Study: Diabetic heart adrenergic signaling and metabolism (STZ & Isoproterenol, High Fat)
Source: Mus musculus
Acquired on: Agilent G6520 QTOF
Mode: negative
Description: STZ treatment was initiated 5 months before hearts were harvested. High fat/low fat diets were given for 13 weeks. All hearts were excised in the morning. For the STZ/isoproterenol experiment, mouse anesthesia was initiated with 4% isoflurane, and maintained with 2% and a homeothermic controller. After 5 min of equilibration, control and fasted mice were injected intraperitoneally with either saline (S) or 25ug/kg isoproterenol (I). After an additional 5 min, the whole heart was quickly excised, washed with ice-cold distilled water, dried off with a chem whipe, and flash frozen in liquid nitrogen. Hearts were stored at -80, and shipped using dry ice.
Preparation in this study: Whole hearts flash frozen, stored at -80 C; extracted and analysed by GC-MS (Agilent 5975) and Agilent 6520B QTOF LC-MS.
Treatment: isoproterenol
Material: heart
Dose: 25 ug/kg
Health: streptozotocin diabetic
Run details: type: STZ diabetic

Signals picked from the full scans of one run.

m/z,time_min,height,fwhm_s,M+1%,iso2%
620.580,2.10,3.1e3,11,-,-
708.630,2.10,2.9e3,8,-,-
473.373,2.10,2.4e3,14,-,-
263.111,2.10,2.3e3,19,-,-
359.110,2.10,2.0e3,8,-,-
675.502,2.10,1.6e3,14,-,-
91.020,2.10,1.5e3,10,-,-
715.575,2.10,1.4e3,9,57,63
617.476,2.10,1.4e3,10,-,-
474.375,2.10,1.3e3,9,-,-
697.500,2.10,1.3e3,8,-,-
721.528,2.10,1.1e3,6,-,-
601.222,2.10,9.7e2,8,-,-
713.568,2.10,9.6e2,7,-,-
92.925,2.10,8.7e2,12,-,-
146.025,2.10,8.5e2,9,-,-
728.538,2.12,3.9e3,11,-,-
222.092,2.14,1.9e3,23,-,-
778.554,2.14,1.8e3,15,63,70
751.539,2.14,1.5e3,6,-,-
592.348,2.14,1.5e3,3,-,-
819.594,2.14,1.2e3,16,-,-
509.344,2.14,1.2e3,9,-,-
864.454,2.14,1.1e3,9,-,-
421.133,2.15,3.9e3,12,28,45
390.241,2.15,3.8e3,10,-,-
601.456,2.15,3.4e3,4,-,-
753.525,2.15,3.3e3,5,-,-
816.537,2.15,3.3e3,9,-,-
869.552,2.15,3.2e3,11,-,-
776.545,2.15,3.0e3,11,53,-
698.501,2.15,3.0e3,20,-,-
365.239,2.15,2.9e3,10,-,-
1009.725,2.15,2.2e3,8,67,-
858.566,2.15,2.0e3,8,61,-
260.066,2.15,2.0e3,13,-,-
724.514,2.15,2.0e3,7,66,-
834.565,2.15,1.9e3,16,-,-
688.584,2.15,1.8e3,5,40,-
808.556,2.15,1.7e3,8,77,-
